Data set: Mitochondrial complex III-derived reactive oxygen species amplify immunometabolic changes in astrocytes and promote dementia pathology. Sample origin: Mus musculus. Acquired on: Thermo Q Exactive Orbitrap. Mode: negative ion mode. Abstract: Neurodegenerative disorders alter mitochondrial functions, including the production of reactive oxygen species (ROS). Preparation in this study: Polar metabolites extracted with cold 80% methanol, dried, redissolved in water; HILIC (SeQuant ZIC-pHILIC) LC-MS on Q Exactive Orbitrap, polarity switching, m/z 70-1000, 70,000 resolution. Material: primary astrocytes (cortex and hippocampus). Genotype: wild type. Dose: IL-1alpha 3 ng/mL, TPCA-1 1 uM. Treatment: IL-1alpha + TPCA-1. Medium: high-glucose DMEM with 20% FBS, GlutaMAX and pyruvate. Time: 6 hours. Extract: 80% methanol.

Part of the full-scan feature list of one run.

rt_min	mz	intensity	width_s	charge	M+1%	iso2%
14.64	352.958	4.8e4	10	-	-	-
14.64	238.901	4.8e4	15	-	-	-
14.64	354.061	3.3e4	14	-	-	-
14.66	288.987	4.0e5	11	-	-	-
14.66	251.469	3.2e5	15	2	17	-
14.66	282.479	2.2e5	14	-	-	-
14.66	359.002	8.3e4	14	-	-	-
14.66	623.904	5.0e4	18	-	-	-
14.66	282.981	3.3e4	10	-	-	-
14.69	563.967	3.6e5	17	-	-	-
14.69	402.010	2.1e5	15	1	13	-
14.69	300.458	1.9e5	14	2	20	-
14.69	601.921	1.1e5	17	1	36	-
14.69	254.991	7.4e4	11	-	-	-
14.69	503.960	6.9e4	14	-	-	-
14.69	98.967	5.0e4	123	-	-	-
14.69	158.910	4.8e4	35	-	-	-
14.69	269.458	4.6e4	13	-	-	-
14.69	565.967	3.9e4	15	-	-	-
14.69	274.472	3.4e4	15	-	-	-
14.69	133.041	2.9e4	238	-	-	-
14.69	163.051	2.7e4	135	-	-	-
14.71	579.954	6.5e4	14	-	-	-
14.71	585.950	4.9e4	15	-	-	-
14.71	721.882	3.9e4	13	-	-	-
14.71	252.469	3.6e4	13	-	-	-
14.71	185.057	2.7e4	31	-	-	-
14.73	363.035	6.2e4	14	-	-	-
14.73	202.029	4.1e4	23	-	-	-
14.73	450.948	2.5e4	24	-	-	-
14.75	699.898	8.3e4	18	-	-	-
14.75	564.970	7.6e4	15	-	-	-
14.75	290.968	4.7e4	17	-	-	-
14.75	309.166	3.7e4	23	-	-	-
14.75	191.044	2.6e4	15	-	-	-
14.77	191.005	9.6e4	22	-	-	-
14.77	141.019	9.6e4	17	-	-	-
14.77	312.942	8.1e4	23	-	-	-
14.77	194.027	6.4e4	27	-	-	-
14.77	377.012	4.3e4	17	-	-	-
14.79	191.008	1.7e5	17	1	18	-
14.79	190.950	8.3e4	23	-	-	-
14.79	290.945	8.2e4	19	-	-	-
14.79	296.982	5.3e4	14	-	-	-
14.79	371.974	4.9e4	30	-	-	-
14.79	374.959	3.0e4	19	-	-	-
14.79	200.961	2.7e4	72	-	-	-
14.81	168.999	2.9e5	18	1	14	17
14.81	293.997	1.6e5	21	-	-	-
14.81	217.016	6.5e4	17	-	-	-
14.81	330.952	5.5e4	23	-	-	-
14.81	168.030	4.2e4	236	-	-	-
14.81	506.918	4.1e4	18	-	-	-
14.81	229.020	3.1e4	12	-	-	-
14.83	310.978	2.1e5	18	-	-	-
14.83	184.954	1.1e5	17	-	-	-
14.83	408.942	9.1e4	18	-	-	-
14.83	408.955	9.0e4	17	-	-	-
14.83	203.029	3.9e4	267	-	-	-
14.83	405.028	3.7e4	9	-	-	-
14.83	312.954	3.2e4	22	-	-	-
14.83	142.025	3.1e4	5	-	-	-
14.83	134.025	2.6e4	178	-	-	-
14.86	372.970	1.8e5	40	-	-	-
14.86	332.960	5.3e4	17	-	-	-
14.86	114.936	4.5e4	156	-	-	-
14.86	255.000	4.4e4	15	-	-	-
14.86	430.937	3.3e4	21	-	-	-
14.86	185.118	3.1e4	57	-	-	-
14.86	130.014	2.8e4	186	-	-	-
14.86	130.998	2.8e4	15	-	-	-
14.86	171.041	2.6e4	66	-	-	-
14.88	213.001	8.2e4	18	-	-	-
14.88	430.924	6.4e4	13	-	-	-
14.88	173.001	3.1e4	12	-	-	-
14.88	173.016	2.9e4	10	-	-	-
14.88	150.019	2.8e4	169	-	-	-
14.88	452.906	2.7e4	8	-	-	-
14.88	180.030	2.7e4	44	-	-	-
14.88	242.080	2.4e4	9	-	-	-
14.90	310.966	1.6e5	19	1	18	-
14.90	191.031	1.4e5	31	-	-	-
14.90	332.948	8.3e4	19	-	-	-
14.90	339.992	4.3e4	30	-	-	-
14.90	528.900	2.7e4	17	-	-	-
14.90	273.022	2.7e4	15	-	-	-
14.90	262.093	2.5e4	36	-	-	-
14.90	149.035	2.4e4	43	-	-	-
14.92	85.029	2.9e5	21	-	-	-
14.92	412.869	1.4e5	58	-	-	-
14.92	268.997	7.0e4	18	-	-	-
14.92	151.040	6.5e4	304	-	-	-
14.92	180.067	2.4e4	25	-	-	-
14.94	127.004	5.2e4	227	-	-	-
14.94	458.948	3.6e4	41	-	-	-
14.94	142.026	3.3e4	162	-	-	-
14.94	262.056	2.7e4	13	-	-	-
14.96	191.027	2.8e5	28	-	-	-
14.96	282.029	3.9e4	14	-	-	-
14.96	360.970	3.2e4	74	-	-	-
14.96	374.914	2.7e4	19	-	-	-
14.98	191.044	4.9e4	9	-	-	-
14.98	124.007	4.7e4	25	-	-	-
14.98	232.902	4.4e4	83	-	-	-
14.98	454.838	4.3e4	73	-	-	-
14.98	240.979	3.1e4	44	-	-	-
14.98	621.036	2.8e4	9	-	-	-
14.98	200.056	2.7e4	58	-	-	-
14.98	279.072	2.5e4	18	-	-	-
15.01	368.999	7.1e4	27	-	-	-
15.01	225.999	6.8e4	19	-	-	-
15.03	191.012	2.3e5	5	-	-	-
15.03	126.031	1.0e5	190	-	-	-
15.03	217.003	6.1e4	35	-	-	-
15.05	276.895	6.2e4	81	-	-	-
15.05	258.926	2.7e4	38	-	-	-
15.07	292.923	1.9e5	72	-	-	-
15.07	336.887	1.7e5	78	-	-	-
15.07	412.882	1.4e5	44	-	-	-
15.07	456.832	4.0e4	34	-	-	-
15.07	304.060	3.7e4	19	-	-	-
15.07	330.879	3.4e4	31	-	-	-
15.07	476.820	3.0e4	27	-	-	-
15.07	532.841	2.7e4	34	-	-	-
15.09	314.905	3.6e5	82	-	-	-
15.09	205.035	7.9e4	14	-	-	-
15.09	134.018	2.5e4	26	-	-	-
15.11	334.879	9.9e4	57	-	-	-
15.11	175.025	7.9e4	16	-	-	-
15.11	298.919	6.0e4	49	-	-	-
15.11	532.826	3.1e4	27	-	-	-
15.11	106.041	2.7e4	209	-	-	-
15.14	298.931	1.2e5	50	-	-	-
15.14	434.864	7.8e4	72	-	-	-
15.14	356.861	6.7e4	78	-	-	-
15.14	338.048	5.0e4	22	-	-	-
15.14	456.847	4.0e4	36	-	-	-
15.14	396.853	3.4e4	73	-	-	-
15.14	330.913	2.5e4	40	-	-	-
15.16	434.851	1.0e5	79	-	-	-
15.16	396.895	4.2e4	39	-	-	-
15.16	196.950	3.3e4	73	-	-	-
15.16	358.869	2.9e4	38	-	-	-
15.16	256.950	2.5e4	42	-	-	-
15.18	244.997	8.4e4	14	-	-	-
15.18	304.188	6.2e4	25	-	-	-
15.18	190.951	3.9e4	18	-	-	-
15.18	96.973	3.8e4	19	-	-	-
15.18	304.078	3.5e4	10	-	-	-
15.18	342.966	3.2e4	44	-	-	-
15.18	320.913	3.1e4	40	-	-	-
15.18	404.053	3.0e4	83	-	-	-
15.18	358.940	3.0e4	45	-	-	-
15.18	294.905	2.8e4	52	-	-	-
15.20	263.041	5.1e4	13	-	-	-
15.20	418.877	3.0e4	41	-	-	-
15.20	320.984	2.9e4	38	-	-	-
15.22	432.970	1.6e5	17	-	-	-
15.22	276.937	1.2e5	57	-	-	-
15.22	260.963	9.0e4	48	-	-	-
15.22	215.981	6.4e4	14	-	-	-
15.22	202.029	4.5e4	9	-	-	-
15.22	238.910	3.7e4	59	-	-	-
15.22	176.944	3.6e4	53	-	-	-
15.22	230.151	3.4e4	22	-	-	-
15.24	370.020	7.3e4	18	-	-	-
15.24	280.909	4.0e4	52	-	-	-
15.24	530.947	2.6e4	12	-	-	-
15.24	121.040	2.4e4	27	-	-	-
15.27	352.861	2.5e4	78	-	-	-
15.27	166.054	2.4e4	68	-	-	-
15.29	255.913	3.0e4	44	-	-	-
15.29	353.004	2.9e4	16	-	-	-
15.29	256.910	2.8e4	31	-	-	-
15.29	278.920	2.6e4	18	-	-	-
15.31	562.074	6.1e4	16	-	-	-
15.33	380.922	3.2e4	41	-	-	-
15.33	508.062	2.8e4	8	-	-	-
15.33	246.062	2.7e4	39	-	-	-
15.35	486.080	1.2e5	14	1	20	-
15.37	314.880	1.4e5	34	-	-	-
15.37	584.058	8.7e4	16	-	-	-
15.37	157.014	5.8e4	28	-	-	-
15.37	178.884	3.1e4	79	-	-	-
15.37	352.849	2.9e4	18	-	-	-
15.40	603.974	3.7e5	17	1	25	-
15.40	270.102	9.9e4	292	-	-	-
15.40	320.461	9.7e4	15	2	22	-
15.40	236.902	9.6e4	40	-	-	-
15.40	663.910	7.9e4	19	1	33	-
15.40	175.946	5.4e4	55	-	-	-
15.40	625.956	5.3e4	17	-	-	-
15.40	642.930	5.0e4	15	1	54	-
15.40	193.952	4.1e4	32	-	-	-
15.40	619.960	3.2e4	15	-	-	-
15.40	128.018	2.7e4	32	-	-	-
15.40	316.889	2.5e4	59	-	-	-
15.42	442.017	1.6e5	18	1	15	-
15.42	274.872	1.2e5	26	-	-	-
15.42	302.482	9.0e4	18	-	-	-
